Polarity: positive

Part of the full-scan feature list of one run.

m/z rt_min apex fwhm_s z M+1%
760.588 3.34 3.4e3 4 - -
240.150 3.35 2.2e4 2 - -
858.611 3.35 8.6e3 2 - -
715.341 3.35 7.0e3 2 3 104
944.175 3.35 4.4e3 4 - -
703.572 3.35 3.7e3 17 - -
846.569 3.35 6.2e3 4 - -
694.165 3.35 3.5e3 2 3 79
833.200 3.35 3.1e3 3 - -
694.004 3.35 2.9e3 2 3 119
832.796 3.36 4.9e3 2 - -
832.995 3.36 4.8e3 2 - -
771.333 3.36 4.0e3 3 - -
278.027 3.36 3.1e3 9 - -
940.296 3.37 2.0e4 5 - -
594.545 3.37 1.2e4 3 2 36
942.393 3.37 1.1e4 2 2 64
594.294 3.37 7.8e3 2 2 97
944.293 3.37 3.9e3 3 - -
792.055 3.37 3.4e3 3 3 121
641.248 3.37 5.6e3 2 3 83
841.156 3.37 4.7e3 4 - -
257.135 3.37 3.7e3 3 - -
888.065 3.38 1.0e4 2 - -
841.112 3.38 4.9e3 5 - -
341.132 3.38 3.7e3 2 - -
566.566 3.38 3.4e3 2 - -
999.066 3.39 1.2e4 5 - -
922.838 3.39 5.6e3 4 - -
999.932 3.39 3.8e3 3 - -
274.198 3.39 3.1e3 2 - -
727.166 3.39 2.9e3 2 - -
830.353 3.39 1.6e4 3 - -
830.459 3.39 1.5e4 3 - -
922.612 3.39 1.1e4 4 - -
922.393 3.39 1.0e4 2 3 84
830.662 3.39 9.9e3 3 - -
922.951 3.39 5.6e3 4 - -
830.860 3.39 5.5e3 3 - -
371.265 3.39 3.1e3 17 - -
712.227 3.39 2.9e3 3 - -
991.319 3.40 1.3e4 3 - -
180.101 3.40 1.3e4 2 - -
755.417 3.40 3.9e3 3 - -
834.252 3.40 3.2e3 2 - -
938.877 3.40 3.0e3 3 - -
991.619 3.41 4.4e3 4 - -
273.951 3.41 4.1e3 3 - -
305.186 3.41 2.9e3 2 - -
933.063 3.41 1.1e4 3 - -
991.061 3.41 7.7e3 4 - -
881.340 3.41 6.0e3 3 - -
257.979 3.41 3.8e3 3 - -
922.511 3.42 8.2e3 3 - -
236.070 3.42 3.1e3 5 - -
203.063 3.43 1.5e4 3 1 12
805.591 3.43 4.9e3 2 - -
805.384 3.43 6.8e3 2 - -
805.185 3.43 6.7e3 2 - -
805.788 3.43 4.1e3 2 - -
56.966 3.43 3.0e3 106 - -
804.981 3.44 3.2e3 1 - -
705.229 3.44 3.2e3 3 - -
734.361 3.46 3.0e3 2 - -
236.073 3.46 3.4e3 7 - -
725.021 3.47 3.1e3 1 - -
304.963 3.47 2.9e3 2 - -
256.954 3.47 2.9e3 8 - -
563.318 3.47 3.9e3 2 - -
724.852 3.47 3.1e3 2 - -
775.427 3.48 7.6e3 2 - -
775.574 3.48 6.4e3 3 - -
904.659 3.48 3.4e3 4 - -
304.246 3.48 1.0e4 2 - -
723.868 3.48 6.3e3 3 - -
229.140 3.48 4.5e3 10 - -
904.504 3.48 3.4e3 3 - -
835.384 3.48 3.1e3 2 - -
775.499 3.49 6.4e3 4 - -
991.188 3.49 3.5e3 2 - -
257.975 3.50 4.5e3 11 - -
218.974 3.50 4.1e3 7 - -
878.342 3.50 2.9e3 2 - -
331.209 3.50 1.0e4 4 - -
236.999 3.50 5.8e3 30 - -
177.952 3.51 5.8e3 15 - -
98.984 3.51 5.1e3 3 - -
316.055 3.52 1.8e4 2 - -
198.940 3.52 1.8e4 1 - -
318.877 3.52 1.2e4 2 - -
192.940 3.52 5.7e3 2 - -
100.111 3.52 5.4e3 1 - -
255.942 3.52 1.4e4 3 - -
239.966 3.52 8.3e3 13 - -
167.548 3.52 5.1e3 34 - -
126.990 3.52 5.0e3 35 - -
184.002 3.53 1.4e4 253 - -
273.955 3.53 4.7e3 11 - -
689.875 3.53 3.5e3 2 - -
171.148 3.54 1.9e4 2 1 10
712.048 3.55 2.2e4 2 3 111
272.933 3.55 8.9e3 68 - -
725.031 3.55 3.2e3 2 - -
678.575 3.56 3.8e3 2 - -
847.962 3.56 3.2e3 2 2 81
848.217 3.56 3.0e3 3 - -
784.580 3.56 3.5e3 16 - -
759.574 3.56 3.3e3 4 - -
648.766 3.57 5.5e3 2 2 63
218.974 3.57 3.9e3 2 - -
199.188 3.57 4.7e3 180 - -
704.574 3.57 3.7e3 21 - -
209.201 3.57 3.2e3 3 - -
256.954 3.57 3.0e3 2 - -
255.010 3.58 3.5e3 7 - -
815.432 3.58 3.1e3 3 - -
613.340 3.60 9.4e3 2 2 53
90.526 3.60 4.1e3 132 - -
489.558 3.60 3.4e3 2 3 99
725.840 3.60 2.9e3 2 2 116
476.906 3.60 1.6e4 2 3 80
714.854 3.60 1.2e4 2 2 72
706.870 3.60 1.1e4 2 2 82
278.027 3.60 3.5e3 19 - -
733.826 3.60 3.2e3 2 2 69
236.168 3.61 5.6e3 2 - -
168.024 3.61 4.0e3 125 - -
430.328 3.62 6.0e3 2 - -
149.059 3.62 1.6e4 2 - -
199.130 3.62 6.3e3 1 - -
295.049 3.62 5.8e3 3 - -
217.104 3.63 4.6e3 4 - -
312.153 3.63 5.5e3 3 - -
646.574 3.63 3.8e3 2 - -
646.323 3.63 3.1e3 3 - -
218.974 3.64 4.2e3 28 - -
273.955 3.64 4.9e3 10 - -
236.999 3.65 5.7e3 23 - -
417.183 3.65 4.7e3 3 2 47
234.206 3.65 4.2e3 2 - -
331.203 3.65 1.3e4 2 1 17
703.572 3.65 8.4e3 22 - -
371.264 3.66 6.4e3 23 2 50
256.954 3.66 3.4e3 2 - -
177.953 3.66 5.4e3 22 - -
218.977 3.67 3.5e3 3 - -
737.068 3.68 3.1e3 2 - -
743.895 3.68 3.0e3 2 - -
255.945 3.68 1.2e4 6 - -
884.677 3.68 8.4e3 2 - -
737.408 3.68 8.0e3 3 - -
737.239 3.68 6.9e3 3 3 111
884.481 3.68 6.5e3 3 - -
884.879 3.68 6.4e3 2 - -
885.086 3.68 5.0e3 2 - -
342.081 3.68 2.9e3 2 - -
282.903 3.69 3.4e3 16 - -
236.070 3.69 2.9e3 6 - -
218.151 3.69 6.2e3 75 - -
625.359 3.69 3.9e3 2 1 35
255.942 3.71 1.2e4 4 - -
359.126 3.72 5.8e3 3 2 56
326.157 3.73 1.8e4 2 2 39
470.263 3.73 1.3e4 2 - -
633.295 3.73 1.3e4 2 1 32
617.326 3.73 8.8e3 2 - -
318.163 3.73 7.3e3 2 2 41
231.907 3.73 6.7e3 52 - -
345.179 3.73 4.0e3 2 - -
309.162 3.73 3.8e3 2 - -
725.553 3.73 2.9e3 14 - -
298.179 3.73 1.7e4 2 2 43
785.585 3.74 3.4e3 5 - -
337.224 3.74 8.1e3 3 - -
104.009 3.74 3.3e3 149 - -
154.005 3.75 3.4e3 239 - -
282.195 3.75 3.3e3 2 - -
891.236 3.75 2.9e3 2 - -
326.083 3.76 7.5e3 2 - -
112.978 3.76 1.6e4 240 - -
740.031 3.76 4.1e3 2 3 110
837.447 3.76 3.7e3 3 - -
233.077 3.76 2.9e3 9 - -
239.966 3.77 8.7e3 53 - -
761.908 3.78 1.7e4 2 - -
914.091 3.78 1.6e4 2 - -
914.289 3.78 1.5e4 2 - -
913.890 3.78 1.4e4 2 1 23
762.245 3.78 1.1e4 2 - -
914.490 3.78 1.1e4 2 - -
761.585 3.78 1.0e4 22 2 149
913.688 3.78 5.8e3 2 - -
768.233 3.78 4.5e3 2 3 71
762.581 3.78 4.3e3 2 - -
921.686 3.78 4.2e3 2 - -
768.077 3.78 3.3e3 2 3 127
921.880 3.78 2.9e3 3 - -
761.749 3.78 1.3e4 3 3 124
914.699 3.78 6.6e3 2 - -
768.242 3.78 4.0e3 2 3 79
